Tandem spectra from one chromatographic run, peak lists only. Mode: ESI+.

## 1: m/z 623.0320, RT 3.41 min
mz | 393.965 | 413.970 | 415.966 | 455.984 | 475.987 | 477.984 | 540.005 | 541.005 | 558.016 | 623.032
I(rel) | 18 | 12 | 9 | 15 | 17 | 30 | 82 | 9 | 25 | 100

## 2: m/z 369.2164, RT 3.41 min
mz | 121.077 | 156.057 | 172.114 | 198.129 | 199.132 | 211.046 | 334.227 | 367.197 | 367.247 | 369.216
I(rel) | 3 | 3 | 4 | 19 | 4 | 3 | 3 | 3 | 3 | 100

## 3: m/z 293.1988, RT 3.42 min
mz | 105.043 | 117.032 | 120.055 | 130.041 | 132.056 | 133.060 | 150.069 | 178.066
I(rel) | 7 | 3 | 5 | 12 | 100 | 13 | 6 | 8

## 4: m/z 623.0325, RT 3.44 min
mz | 331.944 | 393.964 | 413.972 | 415.965 | 455.983 | 475.989 | 477.984 | 540.004 | 558.014 | 623.033
I(rel) | 8 | 18 | 11 | 10 | 16 | 16 | 31 | 84 | 27 | 100

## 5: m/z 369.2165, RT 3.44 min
mz | 98.032 | 105.041 | 156.054 | 165.073 | 222.128 | 223.048 | 242.099 | 367.200 | 367.241 | 369.217
I(rel) | 5 | 7 | 4 | 6 | 5 | 5 | 4 | 11 | 4 | 100

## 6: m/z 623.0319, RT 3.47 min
mz | 331.944 | 393.963 | 413.973 | 415.967 | 455.982 | 475.990 | 477.984 | 540.004 | 558.014 | 623.031
I(rel) | 8 | 19 | 10 | 13 | 15 | 17 | 28 | 88 | 27 | 100

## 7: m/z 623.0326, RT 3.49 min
mz | 393.961 | 413.971 | 415.965 | 455.982 | 475.988 | 477.985 | 540.004 | 541.008 | 558.015 | 623.031
I(rel) | 16 | 12 | 12 | 14 | 16 | 31 | 86 | 8 | 27 | 100

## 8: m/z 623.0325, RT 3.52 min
mz | 393.965 | 413.971 | 415.967 | 455.983 | 475.989 | 477.986 | 540.004 | 541.008 | 558.012 | 623.032
I(rel) | 16 | 11 | 11 | 16 | 15 | 32 | 84 | 8 | 24 | 100

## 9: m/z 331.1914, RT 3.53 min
mz | 112.085 | 118.040 | 132.057 | 143.049 | 144.057 | 145.061 | 146.037 | 171.070 | 188.052 | 217.080
I(rel) | 3 | 6 | 12 | 3 | 100 | 9 | 20 | 8 | 13 | 3

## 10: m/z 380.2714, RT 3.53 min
mz | 136.035 | 212.111 | 254.163 | 298.165 | 360.247 | 361.242 | 362.260 | 363.265 | 364.273 | 380.271
I(rel) | 6 | 21 | 14 | 15 | 11 | 6 | 22 | 8 | 8 | 100

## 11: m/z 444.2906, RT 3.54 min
mz | 116.045 | 139.088 | 157.066 | 182.135 | 228.143 | 246.155 | 254.162 | 300.167 | 398.283 | 444.291
I(rel) | 27 | 27 | 29 | 100 | 49 | 41 | 30 | 20 | 18 | 59

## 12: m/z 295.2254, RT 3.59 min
mz | 95.033 | 137.047 | 155.061 | 165.117 | 166.121 | 179.133 | 207.131 | 225.143 | 235.202 | 295.226
I(rel) | 3 | 8 | 3 | 35 | 5 | 4 | 20 | 16 | 7 | 100

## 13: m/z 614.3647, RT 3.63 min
mz | 450.329 | 452.306 | 486.330 | 516.342 | 534.350 | 535.354 | 552.362 | 553.366 | 596.352 | 614.363
I(rel) | 20 | 39 | 34 | 22 | 100 | 32 | 39 | 16 | 21 | 70

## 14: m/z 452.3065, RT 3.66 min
mz | 110.045 | 111.050 | 156.055 | 157.059 | 406.300 | 407.301 | 408.312 | 434.296 | 450.291 | 452.306
I(rel) | 20 | 2 | 24 | 2 | 26 | 9 | 5 | 2 | 2 | 100

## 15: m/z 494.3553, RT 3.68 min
mz | 95.032 | 113.045 | 114.048 | 251.124 | 391.289 | 392.291 | 393.296 | 450.364 | 451.368 | 452.371
I(rel) | 20 | 26 | 2 | 12 | 100 | 28 | 3 | 78 | 23 | 3

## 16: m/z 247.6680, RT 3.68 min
mz | 83.056 | 95.032 | 97.012 | 121.014 | 139.027 | 163.102 | 177.118 | 198.105 | 199.109 | 236.195
I(rel) | 9 | 22 | 10 | 37 | 88 | 9 | 19 | 100 | 8 | 11

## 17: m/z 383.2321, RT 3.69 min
mz | 96.055 | 109.074 | 150.035 | 247.075 | 252.178 | 268.145 | 278.200 | 364.273 | 365.283 | 383.232
I(rel) | 13 | 10 | 12 | 10 | 19 | 8 | 15 | 17 | 9 | 100

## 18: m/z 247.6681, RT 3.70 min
mz | 83.055 | 95.032 | 97.012 | 121.015 | 139.027 | 163.102 | 177.118 | 198.105 | 199.108 | 236.197
I(rel) | 13 | 28 | 16 | 44 | 100 | 8 | 21 | 97 | 9 | 14

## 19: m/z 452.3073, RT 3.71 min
mz | 105.043 | 110.045 | 111.050 | 156.054 | 157.058 | 391.286 | 406.299 | 407.301 | 408.313 | 452.305
I(rel) | 7 | 39 | 7 | 36 | 5 | 4 | 39 | 12 | 4 | 100

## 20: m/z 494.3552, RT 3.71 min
mz | 95.032 | 113.045 | 251.125 | 391.288 | 392.291 | 393.294 | 407.283 | 450.364 | 451.368 | 452.368
I(rel) | 19 | 28 | 10 | 100 | 27 | 5 | 3 | 65 | 22 | 3

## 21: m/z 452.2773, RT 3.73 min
mz | 110.045 | 111.048 | 112.061 | 141.104 | 156.055 | 157.058 | 406.300 | 407.302 | 408.313 | 434.297
I(rel) | 76 | 5 | 5 | 8 | 85 | 8 | 100 | 30 | 17 | 5

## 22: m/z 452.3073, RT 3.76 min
mz | 95.032 | 110.045 | 112.061 | 141.104 | 156.055 | 157.058 | 406.300 | 407.302 | 408.312 | 452.307
I(rel) | 4 | 48 | 4 | 4 | 42 | 4 | 38 | 12 | 5 | 100

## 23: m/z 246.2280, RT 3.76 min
mz | 88.046 | 95.032 | 97.011 | 106.059 | 121.014 | 139.027 | 147.069 | 198.105 | 228.216 | 246.227
I(rel) | 13 | 15 | 14 | 14 | 52 | 92 | 10 | 52 | 24 | 100

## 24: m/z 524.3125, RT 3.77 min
mz | 127.008 | 145.020 | 209.093 | 237.091 | 421.246 | 422.248 | 423.244 | 480.321 | 481.324 | 482.324
I(rel) | 13 | 10 | 10 | 7 | 95 | 32 | 7 | 100 | 32 | 8

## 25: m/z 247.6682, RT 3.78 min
mz | 81.040 | 95.032 | 95.057 | 97.012 | 121.014 | 139.026 | 147.069 | 189.119 | 198.105 | 199.107
I(rel) | 6 | 29 | 6 | 15 | 48 | 100 | 7 | 8 | 91 | 7

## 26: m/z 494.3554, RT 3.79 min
mz | 95.032 | 113.045 | 141.104 | 391.288 | 392.292 | 393.296 | 407.289 | 450.364 | 451.367 | 452.371
I(rel) | 29 | 4 | 7 | 100 | 29 | 3 | 3 | 56 | 19 | 3

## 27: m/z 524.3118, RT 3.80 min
mz | 127.007 | 145.020 | 185.078 | 186.086 | 275.147 | 277.203 | 421.246 | 422.250 | 480.320 | 481.324
I(rel) | 23 | 33 | 51 | 13 | 8 | 11 | 37 | 9 | 100 | 34

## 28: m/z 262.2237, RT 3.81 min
mz | 88.046 | 125.998 | 127.008 | 128.011 | 129.005 | 185.077 | 186.086 | 214.200 | 215.202 | 262.223
I(rel) | 30 | 9 | 88 | 7 | 8 | 7 | 31 | 100 | 17 | 26

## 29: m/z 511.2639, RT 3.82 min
mz | 293.197 | 369.186 | 387.198 | 403.202 | 404.205 | 444.269 | 462.278 | 463.284 | 509.323 | 511.263
I(rel) | 5 | 3 | 3 | 22 | 8 | 3 | 4 | 3 | 3 | 100

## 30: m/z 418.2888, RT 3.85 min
mz | 130.098 | 230.194 | 302.202 | 330.196 | 331.202 | 332.212 | 348.208 | 349.211 | 350.222 | 418.289
I(rel) | 1 | 1 | 2 | 10 | 3 | 4 | 11 | 3 | 3 | 100

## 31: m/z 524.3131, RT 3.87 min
mz | 127.008 | 145.020 | 209.094 | 237.090 | 255.101 | 421.246 | 422.249 | 480.321 | 481.325 | 482.321
I(rel) | 15 | 12 | 15 | 11 | 8 | 100 | 30 | 90 | 34 | 9

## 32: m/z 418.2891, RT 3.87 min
mz | 105.043 | 130.098 | 154.136 | 182.170 | 246.174 | 272.211 | 330.197 | 348.207 | 398.320 | 418.288
I(rel) | 13 | 19 | 11 | 62 | 43 | 18 | 11 | 14 | 13 | 100

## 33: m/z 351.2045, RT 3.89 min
mz | 168.059 | 169.067 | 182.077 | 238.143 | 266.140 | 267.142 | 284.152 | 285.154 | 349.275 | 351.205
I(rel) | 5 | 8 | 8 | 37 | 100 | 13 | 51 | 8 | 5 | 64

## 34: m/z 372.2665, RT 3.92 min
mz | 84.051 | 98.068 | 154.137 | 155.140 | 200.146 | 201.149 | 370.227
I(rel) | 3 | 2 | 27 | 3 | 100 | 11 | 6

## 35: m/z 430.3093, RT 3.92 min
mz | 154.136 | 182.135 | 194.171 | 196.187 | 200.146 | 201.149 | 240.181 | 241.183 | 258.192 | 259.195
I(rel) | 8 | 10 | 13 | 21 | 100 | 12 | 45 | 11 | 70 | 15

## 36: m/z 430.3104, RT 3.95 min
mz | 154.137 | 182.135 | 194.172 | 196.188 | 200.146 | 201.150 | 240.180 | 241.184 | 258.192 | 259.196
I(rel) | 8 | 12 | 14 | 27 | 100 | 14 | 51 | 9 | 91 | 14

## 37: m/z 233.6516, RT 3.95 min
mz | 67.023 | 83.031 | 93.017 | 93.040 | 95.032 | 109.075 | 110.044 | 111.048 | 119.062 | 156.055
I(rel) | 5 | 14 | 5 | 5 | 7 | 6 | 100 | 5 | 6 | 20

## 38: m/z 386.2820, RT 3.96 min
mz | 154.137 | 168.153 | 169.161 | 200.147 | 214.163 | 215.166 | 268.156 | 296.151 | 314.164 | 384.245
I(rel) | 16 | 31 | 6 | 10 | 95 | 6 | 5 | 33 | 18 | 100

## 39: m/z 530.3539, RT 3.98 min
mz | 235.102 | 427.288 | 443.282 | 444.287 | 445.290 | 456.314 | 457.317 | 530.353
I(rel) | 10 | 8 | 100 | 26 | 4 | 36 | 11 | 11

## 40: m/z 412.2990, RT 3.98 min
mz | 105.043 | 116.046 | 130.099 | 194.172 | 195.176 | 196.187 | 197.189 | 240.181 | 241.184 | 302.222
I(rel) | 10 | 8 | 22 | 64 | 15 | 66 | 8 | 100 | 18 | 7

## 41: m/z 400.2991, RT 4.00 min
mz | 98.031 | 142.135 | 200.180 | 210.168 | 228.179 | 229.182 | 254.194 | 258.157 | 272.211 | 380.310
I(rel) | 19 | 18 | 4 | 13 | 100 | 17 | 7 | 4 | 5 | 3

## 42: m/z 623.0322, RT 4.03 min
mz | 393.964 | 413.971 | 415.967 | 455.983 | 475.989 | 477.985 | 540.004 | 541.005 | 558.016 | 623.032
I(rel) | 17 | 11 | 10 | 15 | 16 | 30 | 84 | 10 | 30 | 100

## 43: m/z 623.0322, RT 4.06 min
mz | 331.942 | 393.964 | 413.970 | 415.966 | 455.982 | 475.989 | 477.985 | 540.004 | 558.015 | 623.031
I(rel) | 9 | 16 | 11 | 11 | 15 | 20 | 32 | 83 | 29 | 100

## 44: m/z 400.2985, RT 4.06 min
mz | 86.031 | 95.057 | 123.056 | 124.054 | 208.116 | 228.177 | 244.139 | 245.142 | 256.213 | 400.295
I(rel) | 4 | 4 | 25 | 4 | 12 | 4 | 100 | 12 | 13 | 7

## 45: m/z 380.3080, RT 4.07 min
mz | 89.012 | 105.043 | 184.187 | 208.189 | 209.190 | 228.181 | 280.214 | 337.195 | 378.242 | 380.310
I(rel) | 6 | 7 | 46 | 21 | 7 | 41 | 16 | 5 | 15 | 100

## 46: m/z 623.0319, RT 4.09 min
mz | 331.946 | 393.964 | 413.970 | 455.983 | 475.988 | 477.986 | 540.004 | 541.005 | 558.014 | 623.032
I(rel) | 8 | 18 | 12 | 15 | 16 | 33 | 79 | 9 | 23 | 100

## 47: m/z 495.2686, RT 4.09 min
mz | 120.053 | 320.176 | 333.161 | 387.208 | 388.211 | 389.212 | 492.306 | 493.259 | 493.352 | 495.267
I(rel) | 2 | 2 | 3 | 41 | 11 | 2 | 3 | 2 | 3 | 100

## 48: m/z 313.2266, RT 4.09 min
mz | 83.021 | 93.041 | 95.058 | 107.058 | 127.088 | 133.075 | 141.104 | 163.092 | 277.203 | 295.211
I(rel) | 23 | 21 | 28 | 20 | 19 | 23 | 100 | 27 | 36 | 18

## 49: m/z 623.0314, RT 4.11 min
mz | 331.944 | 393.964 | 413.970 | 415.965 | 455.983 | 475.990 | 477.986 | 540.005 | 558.015 | 623.031
I(rel) | 12 | 22 | 13 | 11 | 17 | 20 | 35 | 98 | 29 | 100

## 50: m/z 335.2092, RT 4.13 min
mz | 81.041 | 93.042 | 107.058 | 152.999 | 232.189 | 299.185 | 317.197 | 318.199 | 333.163 | 335.209
I(rel) | 4 | 4 | 5 | 4 | 3 | 9 | 58 | 7 | 19 | 100

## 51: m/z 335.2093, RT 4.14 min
mz | 93.041 | 137.035 | 145.028 | 151.091 | 177.105 | 317.196 | 318.202 | 333.162 | 333.245 | 335.208
I(rel) | 6 | 9 | 6 | 6 | 6 | 35 | 11 | 29 | 13 | 100

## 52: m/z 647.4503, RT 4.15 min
mz | 312.196 | 317.197 | 333.163 | 335.208 | 336.213 | 351.173 | 357.196 | 371.166 | 645.352
I(rel) | 4 | 16 | 3 | 100 | 15 | 6 | 3 | 5 | 4

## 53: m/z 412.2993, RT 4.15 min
mz | 194.172 | 195.176 | 196.188 | 197.190 | 240.180 | 241.183 | 258.156 | 333.164 | 351.177 | 366.289
I(rel) | 55 | 12 | 100 | 14 | 81 | 13 | 11 | 21 | 26 | 10

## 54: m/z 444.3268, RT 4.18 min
mz | 132.078 | 150.055 | 194.170 | 200.145 | 240.182 | 272.208 | 315.155 | 333.163 | 351.176 | 352.183
I(rel) | 16 | 27 | 16 | 100 | 40 | 32 | 15 | 50 | 81 | 17

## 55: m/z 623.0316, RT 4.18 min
mz | 393.964 | 413.971 | 415.966 | 455.983 | 475.989 | 477.985 | 540.004 | 541.005 | 558.014 | 623.032
I(rel) | 16 | 10 | 13 | 13 | 16 | 31 | 81 | 10 | 26 | 100

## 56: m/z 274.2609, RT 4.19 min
mz | 70.033 | 88.046 | 102.065 | 106.059 | 212.220 | 230.231 | 256.249 | 257.252 | 274.260
I(rel) | 2 | 8 | 3 | 10 | 1 | 3 | 19 | 2 | 100

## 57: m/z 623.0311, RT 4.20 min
mz | 393.964 | 413.970 | 415.968 | 455.982 | 475.989 | 477.986 | 540.003 | 541.007 | 558.016 | 623.031
I(rel) | 16 | 11 | 12 | 16 | 17 | 32 | 83 | 10 | 28 | 100

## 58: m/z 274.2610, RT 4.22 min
mz | 70.034 | 88.047 | 102.065 | 105.042 | 106.059 | 212.220 | 230.230 | 256.249 | 257.250 | 274.261
I(rel) | 5 | 11 | 5 | 1 | 9 | 2 | 3 | 19 | 2 | 100

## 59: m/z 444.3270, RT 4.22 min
mz | 136.038 | 154.136 | 194.172 | 196.188 | 200.146 | 201.149 | 240.180 | 241.183 | 272.209 | 273.212
I(rel) | 3 | 5 | 8 | 18 | 100 | 13 | 26 | 5 | 28 | 4

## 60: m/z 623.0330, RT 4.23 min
mz | 331.941 | 393.963 | 413.971 | 415.966 | 455.983 | 475.991 | 477.986 | 540.004 | 558.017 | 623.033
I(rel) | 7 | 19 | 11 | 10 | 13 | 16 | 36 | 87 | 24 | 100

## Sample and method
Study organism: Several mushrooms species
Mass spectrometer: impact HD
Study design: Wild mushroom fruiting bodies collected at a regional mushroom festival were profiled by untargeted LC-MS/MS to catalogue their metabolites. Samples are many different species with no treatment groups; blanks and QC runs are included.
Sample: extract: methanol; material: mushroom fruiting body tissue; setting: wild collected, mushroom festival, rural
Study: Mount Pisgah Mushrooms 2019 Samples
